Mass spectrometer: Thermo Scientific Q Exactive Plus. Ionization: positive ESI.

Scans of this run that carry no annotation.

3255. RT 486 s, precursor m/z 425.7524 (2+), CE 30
Ion m/z: 67.0160, 68.1247, 73.0288, 73.0656, 87.0442, 89.0597, 90.0629, 91.0636, 97.4235, 107.0705, 133.0857, 134.0891, 144.0768, 166.0898, 177.1123, 178.1150, 188.1028, 210.1159, 210.6176, 221.1383, 232.1293, 254.1428, 276.1555, 283.1758, 408.2534, 417.2390, 417.7416, 525.2895, 569.3149, 570.3204, 613.3401, 614.3437, 657.3669, 658.3694, 701.3925, 702.3952
Rel. Int.: 4, 11, 5, 4, 10, 100, 8, 3, 3, 3, 55, 6, 8, 10, 21, 5, 9, 13, 3, 4, 10, 9, 5, 4, 7, 36, 14, 5, 17, 4, 22, 5, 23, 5, 16, 6

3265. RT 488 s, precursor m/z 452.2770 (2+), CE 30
Ion m/z: 67.7517, 73.0290, 73.0655, 80.0548, 87.0442, 89.0598, 97.4210, 97.4275, 102.0673, 103.0388, 103.0753, 109.0579, 113.0602, 117.0910, 131.0705, 133.0858, 147.0654, 155.0990, 175.0974, 177.1119, 199.1255, 207.6389, 221.1388, 235.1184, 243.1528, 280.6666, 404.2332, 404.7346, 412.7454, 413.2441, 426.2468, 434.7609, 435.2555, 435.7598, 443.7647, 772.5015
Rel. Int.: 27, 15, 4, 7, 68, 100, 5, 6, 14, 62, 7, 6, 4, 4, 9, 60, 10, 4, 4, 21, 5, 6, 11, 4, 7, 4, 10, 8, 8, 5, 6, 8, 7, 5, 10, 5

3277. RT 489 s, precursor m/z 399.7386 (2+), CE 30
Ion m/z: 59.0497, 68.0714, 71.0862, 73.0288, 73.0652, 80.0546, 87.0441, 89.0597, 90.0629, 97.4242, 101.0603, 102.0677, 103.0389, 103.0754, 104.0423, 107.0704, 111.0437, 113.0596, 117.0915, 124.0806, 129.0543, 131.0701, 133.0858, 147.0652, 155.0989, 177.1122, 191.0915, 199.1252, 221.1383, 221.6406, 235.1176, 243.1521, 255.1947, 265.1641, 383.2273, 391.2256
Rel. Int.: 20, 11, 4, 33, 3, 12, 43, 100, 4, 7, 3, 9, 86, 14, 4, 5, 4, 3, 3, 7, 6, 9, 50, 11, 5, 26, 6, 8, 14, 3, 5, 6, 5, 4, 4, 3

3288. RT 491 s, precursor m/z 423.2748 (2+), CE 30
Ion m/z: 73.0289, 73.0653, 80.0547, 87.0442, 89.0598, 90.0630, 102.0675, 103.0389, 107.0701, 124.0807, 130.0861, 131.0700, 133.0859, 134.0892, 146.0938, 155.0990, 164.1040, 177.1121, 178.1154, 199.1252, 207.6389, 221.1385, 221.6403, 229.6520, 243.1515, 265.1650, 283.1758, 384.2356, 406.2487, 406.7506, 407.2517, 414.7616, 415.2615, 547.3315, 591.3596, 635.3860
Rel. Int.: 14, 3, 15, 18, 100, 5, 12, 14, 3, 7, 2, 4, 59, 4, 3, 5, 2, 24, 2, 8, 3, 16, 3, 3, 9, 5, 2, 2, 31, 13, 2, 10, 5, 2, 3, 2

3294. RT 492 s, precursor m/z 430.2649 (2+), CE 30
Ion m/z: 73.0288, 73.0653, 80.0547, 87.0442, 89.0597, 90.0630, 102.0675, 103.0389, 103.0753, 109.0573, 124.0806, 131.0701, 133.0858, 134.0892, 147.0651, 155.0989, 175.0961, 177.1121, 191.0912, 199.1252, 206.1153, 221.1384, 228.1283, 229.6518, 235.1174, 243.1515, 250.1413, 251.6651, 265.1646, 272.1538, 384.2354, 392.7500, 413.2381, 413.7401, 421.7514, 422.2529
Rel. Int.: 13, 3, 11, 35, 100, 4, 10, 67, 5, 3, 6, 8, 57, 3, 6, 3, 3, 20, 4, 6, 3, 11, 3, 4, 4, 6, 4, 3, 4, 3, 5, 3, 16, 6, 12, 6

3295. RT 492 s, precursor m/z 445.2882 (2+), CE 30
Ion m/z: 73.0288, 73.0653, 80.0547, 87.0441, 89.0597, 90.0630, 102.0675, 107.0703, 117.0909, 124.0806, 130.0863, 131.0701, 133.0858, 134.0892, 146.0935, 155.0990, 177.1120, 199.1252, 207.6385, 221.1384, 221.6405, 229.6515, 243.1514, 243.6532, 251.6646, 265.1646, 273.6777, 283.1751, 406.2487, 428.2613, 428.7630, 436.7745, 437.2761, 591.3567, 635.3857, 696.4365
Rel. Int.: 14, 3, 12, 12, 100, 3, 11, 2, 2, 6, 2, 3, 57, 3, 3, 4, 22, 7, 3, 15, 2, 4, 9, 2, 3, 5, 2, 3, 2, 27, 12, 15, 7, 2, 3, 2

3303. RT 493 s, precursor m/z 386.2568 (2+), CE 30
Ion m/z: 58.0419, 59.0497, 73.0288, 73.0653, 80.0547, 84.0813, 87.0442, 89.0597, 90.0629, 102.0675, 111.0726, 124.0807, 133.0858, 146.0947, 155.0991, 177.1121, 193.0494, 199.1246, 199.6278, 207.6378, 221.1382, 221.6392, 228.1456, 229.6518, 243.1516, 265.1638, 265.6664, 283.1751, 340.2096, 340.7106, 369.2298, 369.7322, 377.7369, 443.4003, 503.3066, 772.5944
Rel. Int.: 9, 9, 26, 3, 24, 3, 15, 100, 5, 12, 3, 11, 63, 3, 8, 25, 21, 16, 3, 3, 19, 3, 4, 3, 13, 4, 5, 3, 43, 12, 33, 10, 3, 3, 4, 3

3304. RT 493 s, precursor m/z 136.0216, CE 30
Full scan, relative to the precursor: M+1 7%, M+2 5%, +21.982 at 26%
Ion m/z: 57.8204, 70.5956, 82.7635, 84.3909, 95.3979, 136.0214
Rel. Int.: 38, 51, 45, 40, 40, 100

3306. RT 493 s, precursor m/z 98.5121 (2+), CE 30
Ion m/z: 51.2661, 52.5516, 53.0393, 55.0549, 57.0342, 57.9355, 70.0657, 72.9377, 79.0546, 81.0700, 87.0042, 88.0039, 90.9479, 91.8223, 96.0092, 97.0097, 98.5118, 113.9638, 131.9742
Rel. Int.: 5, 5, 9, 12, 7, 7, 6, 17, 34, 100, 25, 5, 9, 6, 6, 10, 10, 22, 14

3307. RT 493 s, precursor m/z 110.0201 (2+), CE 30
Ion m/z: 55.5234, 59.4420, 65.7165, 66.2313, 68.0559, 78.7312, 97.4216, 97.4271
Rel. Int.: 14, 13, 12, 14, 100, 15, 29, 36

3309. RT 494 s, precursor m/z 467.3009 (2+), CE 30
Ion m/z: 68.0708, 68.0748, 73.0288, 73.0653, 80.0548, 87.0441, 89.0597, 90.0629, 97.4273, 102.0674, 103.0390, 110.0713, 124.0806, 131.0702, 133.0859, 134.0889, 155.0991, 156.0767, 175.0967, 177.1121, 199.1245, 221.1386, 229.6504, 243.1514, 243.6532, 251.6652, 273.6779, 428.2610, 428.7657, 436.7751, 437.2763, 450.2728, 458.7882, 459.2881, 696.4306, 887.5163
Rel. Int.: 2, 11, 12, 3, 9, 24, 100, 5, 4, 8, 8, 6, 9, 4, 56, 4, 5, 10, 3, 21, 3, 12, 4, 5, 3, 3, 3, 23, 9, 13, 6, 3, 4, 3, 3, 3

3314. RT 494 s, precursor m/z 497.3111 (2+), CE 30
Ion m/z: 73.0290, 73.0652, 80.0549, 87.0441, 88.0476, 89.0598, 97.4217, 97.4278, 102.0676, 103.0391, 107.0706, 113.0599, 117.0909, 124.0806, 131.0703, 133.0858, 157.0867, 175.0965, 177.1120, 199.1254, 206.6311, 219.1227, 221.1390, 228.6433, 243.1509, 250.6571, 251.6642, 265.1650, 272.6703, 470.7838, 479.7922, 480.2944, 695.4145, 738.4420, 740.4695, 772.4547
Rel. Int.: 9, 4, 6, 100, 5, 72, 3, 3, 4, 4, 3, 6, 4, 5, 10, 45, 3, 3, 18, 4, 2, 3, 3, 10, 2, 8, 2, 2, 4, 2, 17, 7, 3, 3, 3, 2

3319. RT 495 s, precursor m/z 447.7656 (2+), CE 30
Ion m/z: 68.3441, 73.0288, 73.0653, 87.0443, 89.0598, 90.0629, 99.5599, 107.0703, 133.0860, 134.0892, 144.0770, 166.0899, 177.1120, 188.1038, 210.1161, 210.6176, 221.1383, 232.1296, 232.6308, 254.1429, 254.6443, 276.1561, 417.2374, 430.2691, 438.7788, 439.2516, 439.7536, 525.2865, 569.3131, 613.3395, 657.3647, 658.3702, 701.3929, 702.3944, 745.4158, 746.4179
Rel. Int.: 9, 4, 5, 14, 100, 10, 4, 4, 55, 6, 5, 9, 19, 8, 15, 3, 6, 12, 4, 11, 4, 5, 4, 9, 4, 30, 15, 5, 7, 19, 23, 5, 19, 6, 14, 5

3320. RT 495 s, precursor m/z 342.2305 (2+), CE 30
Ion m/z: 51.2606, 59.0498, 68.5167, 68.5205, 73.0291, 80.0548, 86.0971, 87.0443, 89.0598, 97.4242, 103.0753, 133.0859, 147.1017, 177.1129, 178.1108, 183.5555, 199.1252, 237.0760, 325.2022, 495.6623
Rel. Int.: 10, 78, 22, 21, 15, 12, 12, 12, 100, 28, 54, 66, 31, 29, 11, 10, 13, 11, 14, 10

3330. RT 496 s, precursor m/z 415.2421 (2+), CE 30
Ion m/z: 59.0497, 69.5099, 73.0289, 73.0653, 80.0548, 86.0964, 87.0442, 88.0474, 89.0598, 90.0631, 99.0437, 102.0674, 103.0389, 103.0754, 107.0702, 130.0862, 131.0703, 133.0860, 134.0892, 147.0646, 163.0976, 175.0965, 177.1121, 199.1253, 221.1385, 235.1179, 236.6409, 250.1425, 265.1658, 279.1445, 290.1036, 398.2142, 415.2376, 434.6284, 733.8655, 772.5828
Rel. Int.: 14, 5, 14, 6, 6, 4, 49, 4, 100, 3, 5, 4, 70, 8, 4, 5, 8, 48, 4, 4, 4, 4, 18, 4, 9, 4, 6, 4, 4, 4, 4, 6, 6, 4, 4, 5

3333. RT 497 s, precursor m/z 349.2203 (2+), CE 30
Ion m/z: 59.0497, 68.1261, 71.3258, 73.0289, 74.0320, 80.0549, 87.0442, 87.1421, 89.0598, 89.0885, 90.0630, 97.4277, 102.0672, 113.6364, 117.0546, 121.5926, 124.0816, 131.0700, 133.0859, 146.0939, 155.0987, 157.2634, 177.1125, 199.1257, 205.1081, 221.1383, 230.2644, 265.1659, 318.1962, 318.6983, 327.2033, 459.2809
Rel. Int.: 4, 19, 3, 100, 3, 9, 13, 3, 89, 3, 4, 7, 3, 3, 5, 3, 3, 3, 46, 4, 3, 3, 21, 7, 5, 20, 4, 4, 34, 12, 4, 6

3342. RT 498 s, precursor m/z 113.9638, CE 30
Ion m/z: 97.4225, 97.4294
Rel. Int.: 100, 28

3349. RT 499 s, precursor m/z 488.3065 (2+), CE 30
Ion m/z: 68.0171, 73.0288, 73.0653, 80.0549, 87.0441, 88.0763, 89.0597, 97.4245, 101.0596, 103.0388, 103.0750, 107.0698, 117.0545, 117.0914, 131.0699, 133.0858, 147.0657, 163.0970, 175.0964, 177.1121, 205.1072, 219.1226, 221.1386, 229.6539, 283.1747, 297.1541, 338.8728, 355.1964, 398.2520, 413.2376, 415.2547, 443.2462, 450.2773, 471.2817, 472.2831, 683.2888
Rel. Int.: 13, 100, 2, 3, 60, 2, 80, 6, 52, 29, 3, 2, 2, 4, 11, 46, 4, 2, 4, 16, 7, 2, 5, 2, 3, 3, 2, 4, 2, 6, 7, 10, 3, 22, 7, 2

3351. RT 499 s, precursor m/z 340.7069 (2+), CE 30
Ion m/z: 58.0420, 59.0498, 68.0399, 73.0289, 73.0653, 74.0322, 80.0547, 87.0441, 89.0597, 90.0632, 97.4249, 101.0596, 102.0678, 107.0701, 117.0545, 124.0805, 130.0862, 131.0704, 133.0858, 134.0890, 146.0941, 155.0994, 164.1042, 168.1069, 177.1122, 199.1252, 205.1067, 221.1386, 239.1490, 283.1742, 318.1955, 318.6972, 371.2286, 415.2522, 459.2798, 503.3051
Rel. Int.: 2, 4, 7, 100, 3, 3, 10, 8, 89, 4, 4, 9, 6, 2, 4, 3, 2, 3, 48, 2, 4, 6, 3, 2, 20, 9, 3, 8, 2, 2, 9, 4, 2, 3, 4, 3

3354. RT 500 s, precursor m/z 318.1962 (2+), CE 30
Ion m/z: 58.0419, 68.0019, 68.0058, 73.0288, 73.0653, 80.0547, 87.0441, 89.0597, 90.0633, 97.4231, 102.0675, 102.5695, 107.0705, 111.0730, 122.5809, 124.0808, 124.5821, 130.0857, 131.0713, 133.0859, 134.0889, 146.0938, 155.0994, 159.1021, 164.1043, 166.0864, 168.1070, 175.0974, 177.1120, 221.1384, 283.1757, 415.2530, 531.6788
Rel. Int.: 7, 4, 2, 26, 3, 17, 6, 100, 3, 3, 14, 2, 3, 2, 1, 8, 1, 3, 1, 47, 3, 3, 5, 1, 2, 1, 1, 1, 18, 3, 2, 1, 1

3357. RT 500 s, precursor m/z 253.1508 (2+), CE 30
Ion m/z: 55.0550, 60.0814, 67.0548, 69.0703, 76.0218, 81.0701, 83.0860, 85.0286, 95.0855, 97.4269, 98.9841, 103.0392, 105.0004, 107.0853, 109.1011, 121.1014, 122.0270, 144.1020, 148.5966, 155.6041, 156.1060, 162.1125, 162.6121, 163.1135, 181.1224, 183.6354, 184.1371, 223.1698, 235.1339, 258.1706, 260.1487, 272.1861, 274.1649, 286.2015, 384.2748, 385.2777
Rel. Int.: 8, 27, 19, 23, 14, 28, 7, 100, 28, 12, 34, 5, 9, 5, 26, 12, 36, 10, 11, 41, 7, 10, 71, 17, 7, 32, 11, 8, 7, 13, 9, 10, 5, 8, 26, 9

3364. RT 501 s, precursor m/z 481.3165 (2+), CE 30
Ion m/z: 73.0289, 73.0654, 80.0551, 87.0442, 89.0598, 90.0632, 99.0440, 102.0678, 103.0389, 107.0705, 117.0912, 131.0704, 133.0859, 134.0896, 147.0652, 155.0991, 175.0975, 177.1122, 191.0904, 199.1252, 202.0850, 219.1245, 221.1391, 236.6419, 258.6541, 288.1981, 309.1898, 450.2736, 463.7635, 472.8036, 473.3060, 899.5488, 900.5334, 915.5497, 916.5723, 917.5732
Rel. Int.: 7, 4, 2, 48, 100, 6, 2, 3, 36, 3, 3, 5, 57, 3, 5, 2, 4, 17, 2, 4, 2, 3, 5, 2, 2, 2, 2, 2, 2, 6, 5, 7, 3, 2, 14, 7

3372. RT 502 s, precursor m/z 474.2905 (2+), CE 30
Ion m/z: 70.0657, 73.0289, 73.0653, 80.0548, 87.0442, 89.0598, 90.0631, 102.0676, 103.0390, 103.0754, 109.0571, 124.0805, 131.0704, 133.0860, 147.0653, 155.0990, 175.0963, 177.1122, 191.0914, 199.1250, 207.6387, 221.1387, 229.1550, 229.6522, 235.1172, 236.6413, 243.1515, 251.6650, 265.1646, 273.6776, 443.7632, 448.2591, 448.7619, 456.7731, 457.2693, 465.7768
Rel. Int.: 8, 14, 5, 11, 52, 100, 5, 10, 68, 5, 5, 5, 9, 60, 10, 5, 6, 22, 6, 6, 4, 12, 21, 6, 4, 4, 7, 5, 5, 5, 4, 13, 7, 16, 12, 7

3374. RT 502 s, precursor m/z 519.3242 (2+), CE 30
Ion m/z: 73.0291, 73.0654, 80.0549, 87.0442, 88.0476, 89.0598, 90.0632, 97.4211, 97.4276, 102.0676, 103.0388, 113.0597, 117.0911, 131.0703, 133.0860, 134.0897, 175.0967, 177.1123, 178.1144, 199.1263, 219.1237, 221.1391, 228.6436, 229.6521, 243.1516, 250.6570, 251.6647, 272.6705, 299.0617, 327.2013, 328.2041, 493.2990, 501.8063, 502.3202, 694.4150, 740.4614
Rel. Int.: 10, 3, 4, 100, 4, 96, 5, 3, 3, 7, 3, 5, 7, 12, 54, 5, 6, 18, 3, 4, 3, 7, 8, 4, 4, 6, 4, 5, 5, 4, 3, 4, 13, 9, 3, 3

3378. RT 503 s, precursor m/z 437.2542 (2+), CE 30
Ion m/z: 73.0288, 73.0652, 80.0548, 87.0442, 89.0597, 90.0630, 97.4277, 102.0677, 103.0389, 103.0752, 104.0423, 107.0704, 113.0594, 121.0859, 124.0804, 131.0701, 133.0858, 134.0889, 146.0940, 147.0652, 175.0964, 177.1122, 191.0908, 199.1246, 214.6277, 221.1381, 228.1285, 235.1181, 236.6416, 243.1509, 250.1405, 258.6545, 280.6676, 367.1942, 428.7413, 578.3359
Rel. Int.: 10, 3, 8, 31, 69, 3, 3, 6, 100, 12, 5, 2, 2, 3, 4, 8, 39, 3, 3, 8, 3, 13, 5, 4, 4, 7, 3, 5, 9, 3, 3, 5, 4, 2, 5, 3

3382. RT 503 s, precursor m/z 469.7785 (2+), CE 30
Ion m/z: 73.0288, 87.0442, 89.0597, 90.0633, 91.0639, 99.5601, 103.0389, 131.0702, 133.0858, 134.0895, 144.0771, 166.0901, 166.5911, 177.1122, 178.1153, 188.1026, 210.1160, 221.1385, 232.1292, 254.1433, 276.1566, 283.1752, 452.2791, 460.7914, 461.2648, 461.7675, 569.3168, 613.3363, 657.3668, 658.3740, 701.3936, 702.3951, 745.4183, 746.4205, 789.4420, 790.4482
Rel. Int.: 8, 13, 100, 8, 3, 4, 3, 4, 58, 7, 8, 9, 3, 22, 5, 16, 13, 3, 11, 8, 4, 5, 8, 4, 25, 14, 5, 10, 18, 8, 21, 8, 19, 6, 11, 5

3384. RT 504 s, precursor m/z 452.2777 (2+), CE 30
Ion m/z: 73.0288, 73.0653, 80.0547, 87.0441, 89.0597, 90.0629, 102.0675, 103.0389, 103.0752, 104.0423, 113.0596, 124.0805, 131.0702, 133.0858, 134.0891, 146.0938, 147.0652, 155.0990, 175.0965, 177.1120, 191.0915, 199.1251, 207.6386, 221.1384, 229.6516, 235.1176, 236.6414, 243.1518, 251.6648, 258.6541, 265.1647, 273.6772, 435.2512, 435.7524, 443.7645, 444.2663
Rel. Int.: 17, 4, 14, 33, 100, 4, 10, 84, 10, 3, 3, 9, 7, 59, 4, 4, 8, 6, 4, 22, 3, 7, 4, 14, 7, 4, 4, 9, 6, 3, 5, 3, 9, 4, 18, 7

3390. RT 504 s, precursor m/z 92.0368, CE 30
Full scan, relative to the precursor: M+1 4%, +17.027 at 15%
Ion m/z: 52.0187, 68.0451, 68.0490, 89.0020
Rel. Int.: 31, 100, 50, 65

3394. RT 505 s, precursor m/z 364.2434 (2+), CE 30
Ion m/z: 53.2545, 53.6335, 56.3513, 58.0419, 59.0498, 73.0289, 73.0654, 80.0546, 87.0442, 89.0598, 90.0629, 102.0676, 103.0754, 104.0789, 124.0806, 133.0858, 137.5078, 138.9873, 147.1020, 177.1122, 199.1254, 221.1391, 243.0684, 243.1525, 347.2182, 355.7307, 356.2280, 370.5305, 475.3446, 517.3291, 600.0431
Rel. Int.: 3, 3, 3, 4, 78, 15, 4, 9, 9, 100, 6, 4, 73, 3, 6, 47, 4, 3, 19, 22, 7, 13, 4, 4, 6, 19, 9, 3, 3, 4, 4

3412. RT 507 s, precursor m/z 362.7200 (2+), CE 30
Ion m/z: 58.0419, 73.0288, 73.0653, 74.0322, 80.0547, 87.0442, 89.0597, 90.0632, 102.0676, 107.0704, 124.0809, 130.0862, 131.0705, 133.0859, 134.0892, 146.0937, 155.0988, 175.0954, 177.1122, 195.1238, 199.1255, 199.6275, 205.1069, 206.1113, 221.1389, 243.1512, 249.1330, 265.1641, 283.1744, 309.2024, 318.1989, 340.2097, 340.7112, 403.5066, 459.2785, 503.3072
Rel. Int.: 3, 100, 2, 3, 8, 9, 92, 2, 6, 3, 3, 2, 2, 49, 3, 2, 4, 2, 20, 2, 11, 3, 4, 2, 10, 5, 2, 2, 2, 2, 2, 12, 4, 2, 4, 4

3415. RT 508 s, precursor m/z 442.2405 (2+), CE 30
Ion m/z: 70.0656, 73.0289, 73.0654, 80.0546, 87.0442, 89.0598, 90.0629, 102.0675, 103.0389, 103.0753, 104.0421, 109.0573, 110.0714, 113.0596, 117.0910, 124.0809, 129.0547, 131.0702, 133.0859, 140.0765, 147.0648, 153.0839, 155.0996, 162.0888, 175.0968, 177.1120, 184.1018, 191.0917, 199.1256, 206.1159, 219.1222, 221.1382, 228.1284, 235.1178, 250.1418, 549.2726
Rel. Int.: 9, 20, 4, 9, 61, 62, 4, 9, 100, 13, 4, 8, 4, 4, 3, 5, 8, 12, 45, 4, 11, 5, 5, 5, 5, 21, 7, 6, 6, 11, 4, 6, 5, 7, 5, 4

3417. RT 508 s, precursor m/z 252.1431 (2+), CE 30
Ion m/z: 55.0550, 60.0813, 67.0548, 67.9537, 67.9578, 69.0704, 79.0547, 81.0702, 85.0286, 87.0265, 88.0394, 95.0855, 97.4253, 98.9841, 103.0388, 105.0697, 109.1014, 113.0421, 130.0862, 144.1021, 147.5887, 154.5967, 161.6039, 162.1127, 166.5799, 169.1047, 170.6092, 179.5883, 191.6330, 220.6268, 232.1179, 246.1342, 274.1642, 288.1815, 416.2459, 417.2538
Rel. Int.: 7, 22, 18, 9, 8, 8, 9, 23, 67, 6, 100, 24, 9, 19, 7, 14, 7, 8, 7, 11, 9, 14, 14, 29, 8, 19, 5, 7, 11, 7, 7, 11, 7, 6, 25, 7

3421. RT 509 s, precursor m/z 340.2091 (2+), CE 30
Ion m/z: 58.0420, 59.0497, 68.0870, 73.0288, 73.0653, 80.0547, 80.5564, 87.0442, 89.0597, 90.0630, 97.4269, 101.0596, 102.0675, 107.0706, 115.0755, 117.0549, 117.0909, 124.0814, 130.0860, 131.0704, 133.0858, 134.0900, 146.0937, 155.0990, 164.1048, 168.1064, 175.0968, 177.1120, 199.1255, 221.1393, 283.1736, 305.1957, 383.3889, 415.2558, 503.3059, 547.3289
Rel. Int.: 7, 10, 7, 23, 2, 12, 2, 9, 100, 3, 4, 2, 10, 4, 2, 2, 2, 6, 2, 5, 54, 2, 3, 7, 2, 2, 2, 25, 4, 4, 2, 2, 2, 2, 2, 3

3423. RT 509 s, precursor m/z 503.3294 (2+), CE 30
Ion m/z: 73.0289, 73.0652, 80.0548, 85.0287, 87.0441, 89.0597, 90.0630, 97.4229, 101.0597, 102.0675, 103.0389, 103.0752, 107.0700, 130.0864, 131.0701, 133.0858, 134.0891, 147.0657, 175.0961, 177.1120, 199.1256, 221.1384, 236.6415, 239.1489, 243.1506, 258.6544, 283.1756, 305.1750, 472.2867, 485.7733, 494.8201, 495.3170, 943.5651, 944.5695, 960.5931, 961.5977
Rel. Int.: 9, 3, 3, 10, 40, 100, 4, 4, 4, 3, 27, 2, 2, 3, 6, 58, 3, 4, 3, 21, 2, 6, 2, 3, 3, 3, 3, 5, 3, 3, 12, 4, 7, 4, 15, 8

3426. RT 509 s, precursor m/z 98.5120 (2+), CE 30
Ion m/z: 53.0392, 55.0548, 55.2549, 56.9427, 57.0341, 57.9353, 59.7229, 67.9332, 68.7698, 69.0337, 70.0657, 70.2244, 71.0496, 72.3925, 72.9376, 79.0545, 79.4434, 81.0701, 87.0041, 90.9479, 96.0091, 98.5118, 113.9638, 116.9952, 128.9526, 131.9743, 152.5151, 176.8763, 197.0588
Rel. Int.: 9, 13, 5, 8, 7, 8, 5, 6, 6, 6, 10, 6, 13, 5, 16, 35, 6, 100, 32, 7, 12, 7, 16, 8, 7, 10, 7, 5, 6

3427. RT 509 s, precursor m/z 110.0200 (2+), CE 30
Ion m/z: 51.4015, 57.9625, 65.4118, 94.3060, 97.4254, 130.6024, 130.9930
Rel. Int.: 11, 11, 13, 13, 100, 13, 14

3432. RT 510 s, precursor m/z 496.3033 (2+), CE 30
Ion m/z: 73.0289, 73.0652, 80.0547, 87.0441, 89.0597, 90.0628, 102.0674, 103.0389, 103.0753, 109.0572, 124.0809, 129.0546, 131.0702, 133.0858, 147.0652, 155.0987, 175.0966, 177.1121, 191.0913, 199.1251, 207.6383, 221.1383, 229.6522, 235.1181, 236.6418, 243.1516, 251.6646, 258.6544, 265.1649, 273.6773, 470.2716, 470.7719, 478.7847, 479.2848, 487.7897, 488.2933
Rel. Int.: 13, 5, 10, 52, 100, 4, 8, 67, 5, 4, 4, 5, 10, 58, 10, 4, 4, 20, 6, 6, 5, 14, 6, 4, 4, 7, 7, 5, 4, 5, 11, 5, 14, 10, 9, 5

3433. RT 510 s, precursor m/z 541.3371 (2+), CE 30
Ion m/z: 80.0550, 87.0441, 88.0473, 89.0598, 90.0633, 97.4252, 102.0677, 103.0389, 113.0598, 117.0911, 124.0814, 131.0702, 133.0858, 155.0993, 157.0856, 175.0963, 177.1119, 206.6308, 219.1231, 221.1386, 228.6443, 229.1454, 229.6520, 243.1516, 250.6577, 251.6650, 265.1636, 272.6707, 514.8116, 515.3155, 523.8199, 524.3228, 541.3395, 694.4276, 828.5189, 849.1472
Rel. Int.: 5, 100, 3, 68, 3, 6, 7, 3, 5, 4, 3, 9, 44, 4, 2, 4, 15, 3, 3, 5, 6, 2, 5, 3, 3, 5, 2, 4, 5, 2, 10, 5, 2, 2, 2, 2

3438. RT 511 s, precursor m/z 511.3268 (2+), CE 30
Ion m/z: 73.0289, 73.0652, 80.0547, 87.0442, 89.0598, 90.0630, 97.4247, 102.0674, 103.0388, 124.0809, 131.0700, 133.0859, 134.0890, 155.0992, 164.1041, 177.1122, 199.1254, 207.6385, 221.1385, 221.6396, 229.6521, 243.1514, 251.6653, 265.1644, 273.6773, 450.2732, 472.2879, 472.7896, 480.8013, 481.3034, 494.2992, 494.8018, 502.8107, 503.3137, 679.4098, 784.4854
Rel. Int.: 14, 4, 11, 20, 100, 3, 3, 10, 4, 5, 4, 61, 3, 5, 2, 21, 7, 3, 14, 3, 7, 7, 7, 3, 3, 2, 16, 7, 20, 12, 3, 3, 5, 3, 3, 4

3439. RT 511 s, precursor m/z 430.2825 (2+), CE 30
Ion m/z: 69.1622, 69.1655, 73.0289, 73.0653, 80.0549, 87.0442, 89.0597, 97.4245, 102.0675, 103.0391, 124.0811, 130.0867, 131.0706, 133.0858, 146.0945, 149.0233, 155.0990, 175.0961, 177.1123, 193.0495, 199.1255, 207.6390, 221.1381, 229.6519, 237.0762, 243.1517, 251.6647, 265.1653, 384.2350, 384.7382, 392.7490, 399.3362, 413.2579, 413.7571, 421.7692, 422.2706
Rel. Int.: 4, 5, 30, 5, 23, 22, 100, 4, 19, 4, 9, 4, 8, 69, 5, 6, 7, 4, 31, 39, 18, 8, 23, 4, 14, 15, 8, 7, 24, 8, 6, 4, 17, 8, 8, 6
